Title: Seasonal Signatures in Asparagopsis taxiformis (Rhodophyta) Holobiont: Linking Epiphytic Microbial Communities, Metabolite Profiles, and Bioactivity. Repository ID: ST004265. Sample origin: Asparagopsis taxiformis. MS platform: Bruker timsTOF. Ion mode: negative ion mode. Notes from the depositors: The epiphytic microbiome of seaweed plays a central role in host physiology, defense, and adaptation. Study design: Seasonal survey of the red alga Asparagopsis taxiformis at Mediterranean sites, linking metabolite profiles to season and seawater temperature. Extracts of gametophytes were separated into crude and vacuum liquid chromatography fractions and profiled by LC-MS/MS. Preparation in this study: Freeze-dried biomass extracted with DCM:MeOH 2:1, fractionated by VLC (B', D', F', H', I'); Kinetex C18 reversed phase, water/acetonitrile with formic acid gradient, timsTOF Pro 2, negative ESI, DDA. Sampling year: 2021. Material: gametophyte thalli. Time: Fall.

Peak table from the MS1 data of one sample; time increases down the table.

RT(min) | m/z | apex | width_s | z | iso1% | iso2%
5.52 | 462.768 | 2.4e3 | 33 | - | - | -
5.52 | 586.684 | 2.1e3 | 25 | - | - | -
5.52 | 470.673 | 1.8e3 | 6 | - | - | -
5.52 | 528.664 | 1.5e3 | 6 | - | - | -
5.52 | 612.697 | 1.5e3 | 30 | - | - | -
5.52 | 610.700 | 1.3e3 | 12 | - | - | -
5.55 | 257.942 | 7.0e3 | 9 | - | - | -
5.55 | 488.598 | 4.8e3 | 9 | - | - | -
5.55 | 309.171 | 4.7e3 | 14 | - | - | -
5.55 | 472.770 | 3.3e3 | 26 | - | - | -
5.55 | 474.768 | 3.3e3 | 23 | - | - | -
5.55 | 412.668 | 2.8e3 | 6 | - | - | -
5.55 | 412.684 | 2.7e3 | 27 | - | - | -
5.55 | 584.687 | 2.7e3 | 19 | - | - | -
5.55 | 460.770 | 2.6e3 | 32 | - | - | -
5.55 | 376.726 | 1.8e3 | 23 | - | - | -
5.55 | 470.770 | 1.7e3 | 12 | - | - | -
5.55 | 614.700 | 1.5e3 | 7 | - | - | -
5.57 | 402.846 | 7.0e3 | 9 | - | - | -
5.57 | 424.851 | 5.7e3 | 6 | - | - | -
5.57 | 428.847 | 5.4e3 | 9 | - | - | -
5.57 | 562.699 | 4.2e3 | 9 | - | - | -
5.57 | 582.690 | 3.6e3 | 18 | - | - | -
5.57 | 352.722 | 3.5e3 | 9 | - | - | -
5.57 | 374.729 | 3.3e3 | 27 | - | - | -
5.57 | 671.502 | 3.2e3 | 9 | - | - | -
5.57 | 580.694 | 3.1e3 | 38 | - | - | -
5.57 | 454.654 | 3.1e3 | 16 | - | - | -
5.57 | 372.731 | 2.9e3 | 22 | - | - | -
5.57 | 456.653 | 2.7e3 | 16 | - | - | -
5.57 | 486.768 | 2.5e3 | 16 | - | - | -
5.57 | 452.657 | 2.4e3 | 13 | - | - | -
5.57 | 368.844 | 2.3e3 | 8 | - | - | -
5.57 | 484.770 | 2.2e3 | 9 | - | - | -
5.57 | 673.501 | 1.9e3 | 8 | - | - | -
5.57 | 370.735 | 1.3e3 | 12 | - | - | -
5.60 | 217.035 | 6.3e3 | 8 | - | - | -
5.60 | 500.683 | 6.1e3 | 8 | - | - | -
5.60 | 534.667 | 5.7e3 | 11 | - | - | -
5.60 | 502.681 | 5.2e3 | 8 | - | - | -
5.60 | 498.685 | 4.3e3 | 9 | - | - | -
5.60 | 296.904 | 3.4e3 | 9 | - | - | -
5.60 | 674.617 | 3.2e3 | 11 | - | - | -
5.60 | 622.805 | 3.2e3 | 6 | - | - | -
5.60 | 298.902 | 2.8e3 | 8 | - | - | -
5.60 | 458.739 | 2.2e3 | 8 | - | - | -
5.60 | 672.617 | 1.8e3 | 7 | - | - | -
5.60 | 544.858 | 1.5e3 | 6 | - | - | -
5.60 | 730.559 | 1.5e3 | 13 | - | - | -
5.60 | 492.760 | 1.3e3 | 10 | - | - | -
5.60 | 312.915 | 1.2e3 | 11 | - | - | -
5.63 | 598.701 | 6.6e3 | 10 | - | - | -
5.63 | 500.646 | 5.9e3 | 13 | - | - | -
5.63 | 496.652 | 5.6e3 | 10 | - | - | -
5.63 | 402.747 | 5.4e3 | 14 | - | - | -
5.63 | 400.749 | 5.3e3 | 18 | - | - | -
5.63 | 388.851 | 4.7e3 | 8 | - | - | -
5.63 | 564.598 | 3.4e3 | 23 | - | - | -
5.63 | 620.806 | 3.0e3 | 8 | - | - | -
5.63 | 388.748 | 2.6e3 | 22 | - | - | -
5.63 | 386.852 | 2.5e3 | 6 | - | - | -
5.63 | 390.746 | 2.4e3 | 18 | - | - | -
5.63 | 398.751 | 2.2e3 | 13 | - | - | -
5.63 | 596.702 | 2.1e3 | 20 | - | - | -
5.65 | 472.836 | 3.8e3 | 6 | - | - | -
5.65 | 562.599 | 3.7e3 | 24 | - | - | -
5.65 | 834.366 | 3.7e3 | 8 | - | - | -
5.65 | 474.835 | 3.7e3 | 7 | - | - | -
5.65 | 422.873 | 2.6e3 | 7 | - | - | -
5.65 | 664.613 | 2.5e3 | 12 | - | - | -
5.65 | 560.601 | 1.9e3 | 24 | - | - | -
5.65 | 103.004 | 1.7e3 | 35 | - | - | -
5.68 | 422.674 | 7.1e3 | 39 | - | - | -
5.68 | 884.350 | 7.0e3 | 12 | - | - | -
5.68 | 886.348 | 6.9e3 | 12 | - | - | -
5.68 | 840.361 | 6.0e3 | 8 | - | - | -
5.68 | 836.365 | 6.0e3 | 8 | - | - | -
5.68 | 882.352 | 4.4e3 | 12 | - | - | -
5.68 | 345.210 | 4.3e3 | 13 | - | - | -
5.68 | 424.869 | 4.1e3 | 8 | - | - | -
5.68 | 888.347 | 3.9e3 | 12 | - | - | -
5.68 | 666.610 | 3.7e3 | 11 | - | - | -
5.68 | 842.358 | 3.3e3 | 8 | - | - | -
5.68 | 502.641 | 3.3e3 | 26 | - | - | -
5.68 | 668.608 | 3.0e3 | 11 | - | - | -
5.68 | 338.752 | 2.8e3 | 44 | - | - | -
5.68 | 496.728 | 2.6e3 | 16 | - | - | -
5.68 | 504.597 | 2.4e3 | 8 | - | - | -
5.68 | 494.730 | 2.2e3 | 16 | - | - | -
5.68 | 546.634 | 2.1e3 | 8 | - | - | -
5.68 | 618.508 | 2.0e3 | 7 | - | - | -
5.68 | 670.606 | 1.8e3 | 7 | - | - | -
5.68 | 420.715 | 1.7e3 | 10 | - | - | -
5.71 | 656.707 | 5.8e3 | 10 | - | - | -
5.71 | 660.702 | 5.6e3 | 8 | - | - | -
5.71 | 496.630 | 4.9e3 | 13 | - | - | -
5.71 | 494.634 | 3.5e3 | 10 | - | - | -
5.71 | 626.596 | 3.4e3 | 21 | - | - | -
5.71 | 380.843 | 2.4e3 | 10 | - | - | -
5.71 | 654.708 | 1.9e3 | 13 | - | - | -
